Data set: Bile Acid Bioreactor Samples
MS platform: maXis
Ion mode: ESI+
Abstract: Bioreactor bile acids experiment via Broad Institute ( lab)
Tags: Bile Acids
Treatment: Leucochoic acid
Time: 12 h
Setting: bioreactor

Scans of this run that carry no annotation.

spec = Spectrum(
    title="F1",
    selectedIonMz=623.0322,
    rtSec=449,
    mz=np.array([287.9460, 289.9446, 329.9570, 331.9520, 351.9594, 352.9451, 353.9572, 373.9580, 393.9694, 413.9760, 415.9720, 416.9609, 455.9865, 457.9796, 475.9955, 477.9890, 478.9865, 540.0071, 541.0068, 558.0173, 559.0187, 623.0306]),
    intensity=np.array([6, 8, 4, 10, 9, 6, 4, 4, 22, 8, 17, 4, 23, 5, 20, 41, 4, 100, 13, 31, 4, 94])
)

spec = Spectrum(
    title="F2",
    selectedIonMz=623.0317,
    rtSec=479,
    mz=np.array([245.9385, 269.9373, 289.9456, 331.9532, 351.9579, 353.9571, 373.9640, 393.9703, 395.9619, 413.9765, 415.9694, 455.9875, 475.9931, 477.9893, 478.9790, 540.0072, 541.0016, 558.0146, 623.0322]),
    intensity=np.array([4, 5, 4, 12, 8, 6, 4, 21, 4, 15, 13, 16, 17, 38, 6, 88, 13, 28, 100])
)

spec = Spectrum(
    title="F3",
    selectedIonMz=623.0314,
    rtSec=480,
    mz=np.array([287.9427, 289.9455, 290.9277, 309.9498, 329.9620, 331.9507, 351.9598, 393.9703, 413.9774, 415.9733, 416.9630, 455.9863, 475.9941, 477.9888, 478.9903, 493.9983, 540.0062, 541.0079, 542.0068, 558.0154, 559.0228, 623.0317]),
    intensity=np.array([5, 6, 4, 5, 4, 10, 6, 22, 16, 11, 5, 17, 15, 37, 4, 4, 100, 10, 4, 24, 3, 84])
)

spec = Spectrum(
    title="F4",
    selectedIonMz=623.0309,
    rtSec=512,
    mz=np.array([125.9919, 204.9727, 289.9420, 290.9294, 331.9533, 333.9511, 349.9645, 351.9609, 393.9695, 395.9684, 413.9759, 415.9699, 455.9884, 457.9822, 475.9910, 477.9902, 478.9898, 540.0060, 541.0085, 558.0172, 602.0150, 623.0321]),
    intensity=np.array([5, 5, 4, 4, 14, 4, 5, 7, 14, 7, 15, 11, 18, 4, 22, 41, 5, 100, 12, 32, 4, 91])
)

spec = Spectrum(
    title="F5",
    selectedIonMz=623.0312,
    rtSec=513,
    mz=np.array([125.9909, 269.9403, 274.9308, 289.9481, 311.9458, 329.9571, 331.9569, 351.9602, 373.9694, 393.9695, 395.9671, 413.9784, 415.9725, 455.9864, 475.9944, 477.9890, 478.9862, 540.0062, 541.0063, 558.0165, 559.0225, 623.0328]),
    intensity=np.array([5, 4, 5, 6, 5, 7, 14, 14, 6, 22, 9, 17, 14, 20, 29, 45, 8, 100, 14, 37, 6, 98])
)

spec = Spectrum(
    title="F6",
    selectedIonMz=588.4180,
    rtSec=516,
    mz=np.array([176.0630, 372.7377, 588.4178]),
    intensity=np.array([17, 20, 100])
)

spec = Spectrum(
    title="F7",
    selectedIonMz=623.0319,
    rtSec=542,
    mz=np.array([125.9935, 289.9428, 291.9402, 331.9556, 333.9483, 351.9598, 353.9575, 354.9417, 391.9738, 393.9691, 413.9772, 415.9732, 416.9559, 455.9883, 457.9857, 475.9961, 477.9902, 478.9941, 540.0063, 541.0089, 558.0173, 623.0319]),
    intensity=np.array([9, 9, 5, 14, 5, 10, 4, 5, 5, 22, 11, 15, 5, 17, 7, 24, 40, 8, 84, 15, 40, 100])
)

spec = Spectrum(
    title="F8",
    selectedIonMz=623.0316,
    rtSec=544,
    mz=np.array([125.9933, 269.9353, 287.9489, 289.9410, 331.9547, 333.9490, 351.9610, 353.9543, 373.9634, 393.9678, 395.9707, 413.9748, 415.9733, 455.9871, 475.9919, 477.9896, 478.9890, 540.0060, 541.0103, 558.0192, 559.0222, 623.0350]),
    intensity=np.array([7, 5, 6, 7, 5, 5, 8, 9, 8, 27, 7, 16, 15, 26, 19, 45, 11, 100, 14, 35, 6, 99])
)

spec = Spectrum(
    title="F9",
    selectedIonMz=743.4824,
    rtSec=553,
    mz=np.array([133.0847, 195.0026, 239.1488, 311.2948, 312.2891, 443.7237, 479.2401, 549.5027]),
    intensity=np.array([46, 64, 26, 100, 29, 15, 15, 15])
)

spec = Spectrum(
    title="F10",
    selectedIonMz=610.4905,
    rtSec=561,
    mz=np.array([176.0278, 274.9894, 311.2919, 312.2965, 313.2949, 355.0653]),
    intensity=np.array([6, 5, 100, 25, 6, 8])
)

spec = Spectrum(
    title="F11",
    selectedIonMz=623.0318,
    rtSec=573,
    mz=np.array([247.9343, 287.9487, 289.9433, 331.9559, 333.9503, 351.9627, 352.9501, 353.9594, 393.9697, 395.9681, 413.9789, 415.9725, 455.9863, 457.9823, 475.9932, 477.9888, 478.9912, 540.0061, 541.0120, 558.0164, 559.0161, 623.0314]),
    intensity=np.array([3, 4, 4, 11, 5, 9, 4, 7, 22, 4, 12, 16, 18, 9, 24, 41, 4, 99, 8, 38, 6, 100])
)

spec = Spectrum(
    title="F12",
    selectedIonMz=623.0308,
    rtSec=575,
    mz=np.array([269.9391, 289.9420, 291.9376, 331.9524, 333.9500, 351.9615, 353.9557, 354.9414, 373.9641, 393.9713, 413.9746, 415.9741, 455.9883, 457.9851, 475.9931, 477.9906, 478.9913, 540.0058, 541.0081, 558.0164, 559.0238, 623.0336]),
    intensity=np.array([4, 6, 3, 5, 3, 4, 5, 3, 4, 22, 8, 9, 20, 5, 15, 27, 4, 80, 12, 28, 3, 100])
)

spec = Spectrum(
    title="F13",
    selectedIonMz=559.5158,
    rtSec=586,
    mz=np.array([559.3884, 559.5162]),
    intensity=np.array([3, 100])
)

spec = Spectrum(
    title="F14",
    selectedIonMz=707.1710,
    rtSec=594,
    mz=np.array([95.0854, 137.1329, 223.0648, 285.0127, 287.0098, 299.0830, 313.2795, 329.1017, 344.9934, 355.0659, 357.0702, 361.0313, 373.1060, 430.0970, 573.5139, 707.1656]),
    intensity=np.array([7, 6, 8, 6, 10, 7, 11, 5, 6, 23, 25, 8, 6, 8, 6, 100])
)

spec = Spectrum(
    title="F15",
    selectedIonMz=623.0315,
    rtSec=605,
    mz=np.array([125.9914, 289.9420, 290.9308, 331.9550, 351.9593, 352.9419, 353.9591, 373.9651, 393.9712, 395.9697, 413.9774, 415.9736, 455.9863, 457.9832, 475.9945, 477.9899, 478.9878, 540.0049, 541.0107, 558.0176, 559.0192, 623.0315]),
    intensity=np.array([4, 7, 6, 7, 6, 6, 5, 7, 24, 6, 14, 20, 21, 6, 20, 48, 6, 100, 13, 34, 5, 90])
)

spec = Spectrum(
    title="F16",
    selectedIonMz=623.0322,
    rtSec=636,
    mz=np.array([125.9910, 289.9425, 331.9528, 333.9500, 351.9592, 353.9590, 373.9641, 391.9777, 393.9698, 395.9709, 413.9768, 415.9729, 455.9870, 457.9820, 475.9920, 477.9888, 540.0066, 541.0073, 558.0178, 559.0178, 623.0314]),
    intensity=np.array([4, 5, 9, 4, 8, 5, 4, 4, 18, 6, 14, 14, 15, 8, 20, 36, 98, 12, 33, 6, 100])
)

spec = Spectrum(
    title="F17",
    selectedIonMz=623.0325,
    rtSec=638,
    mz=np.array([287.9522, 289.9459, 329.9603, 331.9542, 351.9613, 353.9552, 373.9654, 393.9745, 395.9691, 411.9810, 413.9760, 415.9732, 416.9684, 455.9894, 457.9832, 475.9917, 477.9886, 478.9909, 540.0062, 541.0160, 558.0176, 623.0320]),
    intensity=np.array([5, 7, 5, 10, 8, 5, 5, 21, 5, 4, 15, 17, 7, 19, 6, 26, 39, 6, 92, 14, 37, 100])
)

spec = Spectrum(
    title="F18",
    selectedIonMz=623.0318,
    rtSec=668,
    mz=np.array([125.9909, 289.9457, 311.9454, 329.9554, 331.9509, 349.9624, 351.9604, 353.9583, 391.9742, 393.9715, 395.9645, 411.9772, 413.9803, 415.9710, 455.9881, 457.9866, 475.9930, 477.9886, 540.0058, 541.0096, 558.0142, 623.0303]),
    intensity=np.array([5, 8, 4, 5, 4, 4, 10, 7, 5, 18, 8, 5, 13, 13, 16, 7, 17, 43, 92, 11, 38, 100])
)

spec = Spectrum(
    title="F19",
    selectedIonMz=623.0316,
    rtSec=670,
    mz=np.array([204.9740, 287.9438, 289.9453, 291.9414, 331.9545, 351.9597, 352.9427, 353.9590, 373.9594, 393.9736, 395.9694, 413.9791, 415.9697, 455.9891, 457.9877, 475.9941, 477.9932, 478.9892, 540.0079, 541.0106, 558.0189, 623.0341]),
    intensity=np.array([5, 5, 7, 4, 16, 7, 6, 4, 5, 23, 5, 10, 14, 16, 8, 15, 43, 4, 100, 10, 35, 98])
)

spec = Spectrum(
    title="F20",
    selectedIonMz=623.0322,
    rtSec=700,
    mz=np.array([226.9757, 269.9384, 285.9448, 287.9485, 290.9427, 331.9514, 333.9457, 353.9561, 393.9673, 395.9563, 413.9765, 415.9690, 455.9898, 457.9745, 475.9906, 477.9921, 496.0083, 540.0043, 541.0103, 558.0205, 559.0347, 623.0298]),
    intensity=np.array([7, 18, 11, 8, 6, 24, 10, 12, 32, 11, 10, 18, 33, 13, 26, 42, 6, 78, 16, 24, 6, 100])
)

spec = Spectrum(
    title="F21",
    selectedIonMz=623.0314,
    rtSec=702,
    mz=np.array([125.9903, 192.9635, 206.9697, 208.9660, 240.0368, 248.9862, 289.9384, 291.9345, 331.9734, 351.9568, 373.9593, 393.9654, 413.9825, 415.9649, 455.9875, 457.9796, 475.9995, 477.9923, 540.0056, 541.0179, 558.0192, 623.0269]),
    intensity=np.array([11, 7, 8, 9, 9, 8, 9, 7, 7, 10, 9, 10, 8, 9, 11, 11, 19, 37, 73, 24, 21, 100])
)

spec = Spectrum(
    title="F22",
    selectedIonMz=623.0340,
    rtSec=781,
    mz=np.array([130.9749, 226.9511, 323.0400, 453.2134, 540.0022, 543.0172, 558.0099, 621.4158, 623.0353]),
    intensity=np.array([32, 45, 37, 56, 74, 37, 77, 43, 100])
)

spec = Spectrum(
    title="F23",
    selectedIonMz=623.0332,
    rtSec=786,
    mz=np.array([208.9589, 216.9182, 226.9512, 259.0272, 264.9284, 284.8216, 291.9435, 292.9254, 331.9525, 351.9750, 413.9813, 414.9677, 415.9782, 455.9956, 477.9864, 478.9785, 540.0026, 541.0133, 558.0187, 585.2051, 621.4131, 623.0397]),
    intensity=np.array([17, 33, 19, 18, 18, 44, 22, 17, 21, 19, 21, 18, 22, 29, 62, 22, 100, 18, 26, 18, 28, 98])
)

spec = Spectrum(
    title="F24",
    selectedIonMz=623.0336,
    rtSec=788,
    mz=np.array([103.0062, 125.9825, 158.9641, 200.9944, 216.9217, 218.9282, 289.9458, 349.9651, 350.9997, 351.9513, 373.9589, 393.9824, 413.9765, 455.9844, 475.9941, 477.0159, 477.9863, 540.0045, 541.0190, 558.0203, 621.3985, 623.0331]),
    intensity=np.array([9, 10, 12, 10, 19, 11, 19, 10, 9, 8, 15, 18, 14, 16, 40, 8, 39, 88, 8, 22, 10, 100])
)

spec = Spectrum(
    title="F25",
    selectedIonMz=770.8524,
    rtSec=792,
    mz=np.array([120.9647, 158.9637, 195.0043, 226.9527, 227.9628, 228.9534, 279.8958, 291.9565, 294.9402, 362.9232, 363.9367, 364.9422, 430.9179, 431.9112, 446.8989, 498.8968, 566.8781, 599.5030, 632.8946]),
    intensity=np.array([2, 11, 9, 100, 2, 3, 2, 2, 21, 30, 2, 3, 16, 3, 2, 5, 5, 2, 3])
)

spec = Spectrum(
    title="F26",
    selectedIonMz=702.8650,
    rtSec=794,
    mz=np.array([158.9625, 226.9524, 227.9563, 294.9388, 362.9286, 430.9164]),
    intensity=np.array([12, 100, 5, 3, 14, 6])
)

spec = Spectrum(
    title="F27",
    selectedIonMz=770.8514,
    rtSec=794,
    mz=np.array([158.9668, 226.9523, 294.9427, 362.9261, 363.9365, 364.8607, 364.9249, 430.9109, 566.8971, 702.8746, 725.9893]),
    intensity=np.array([4, 100, 7, 28, 3, 2, 2, 13, 3, 2, 2])
)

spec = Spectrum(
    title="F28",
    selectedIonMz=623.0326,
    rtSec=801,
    mz=np.array([268.9828, 288.9296, 289.9444, 331.9580, 349.9637, 391.9712, 393.9745, 395.9669, 411.9812, 413.9744, 415.9726, 416.9575, 455.9887, 457.9754, 475.9966, 476.9889, 477.9900, 496.0140, 540.0045, 541.0034, 558.0159, 623.0297]),
    intensity=np.array([4, 4, 10, 14, 4, 5, 21, 6, 4, 12, 14, 7, 15, 5, 17, 5, 27, 4, 92, 15, 23, 100])
)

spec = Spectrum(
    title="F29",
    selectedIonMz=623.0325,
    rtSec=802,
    mz=np.array([245.9394, 269.9349, 289.9440, 329.9605, 331.9483, 333.9509, 351.9645, 353.9642, 373.9567, 393.9723, 413.9774, 415.9735, 416.9659, 455.9850, 457.9819, 475.9957, 477.9881, 540.0074, 541.0139, 558.0158, 559.0230, 623.0350]),
    intensity=np.array([5, 5, 8, 5, 5, 5, 8, 5, 5, 20, 14, 9, 5, 11, 7, 16, 29, 83, 10, 20, 5, 100])
)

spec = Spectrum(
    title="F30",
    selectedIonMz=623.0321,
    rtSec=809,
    mz=np.array([269.9404, 289.9434, 290.9264, 331.9532, 351.9626, 373.9599, 393.9693, 395.9632, 413.9772, 415.9733, 416.9643, 455.9883, 457.9819, 475.9924, 477.9906, 540.0060, 541.0078, 558.0176, 559.0173, 623.0336]),
    intensity=np.array([4, 6, 4, 10, 6, 4, 17, 4, 12, 14, 4, 12, 4, 18, 37, 86, 10, 27, 3, 100])
)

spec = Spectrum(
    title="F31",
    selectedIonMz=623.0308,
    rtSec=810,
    mz=np.array([269.9383, 287.9508, 289.9467, 291.9389, 331.9574, 333.9443, 351.9633, 353.9563, 373.9655, 393.9707, 395.9680, 413.9759, 415.9720, 455.9876, 457.9822, 475.9956, 477.9897, 478.9888, 540.0062, 541.0083, 558.0162, 623.0315]),
    intensity=np.array([3, 3, 7, 4, 7, 4, 7, 6, 4, 16, 6, 13, 14, 18, 5, 18, 41, 5, 95, 11, 30, 100])
)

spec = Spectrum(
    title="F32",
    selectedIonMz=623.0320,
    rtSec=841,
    mz=np.array([289.9431, 331.9542, 351.9618, 373.9619, 393.9705, 395.9660, 413.9775, 415.9731, 455.9876, 457.9882, 475.9946, 477.9897, 478.9883, 540.0059, 541.0085, 558.0158, 559.0179, 623.0316]),
    intensity=np.array([5, 8, 6, 5, 20, 4, 12, 12, 14, 4, 20, 41, 4, 94, 10, 30, 5, 100])
)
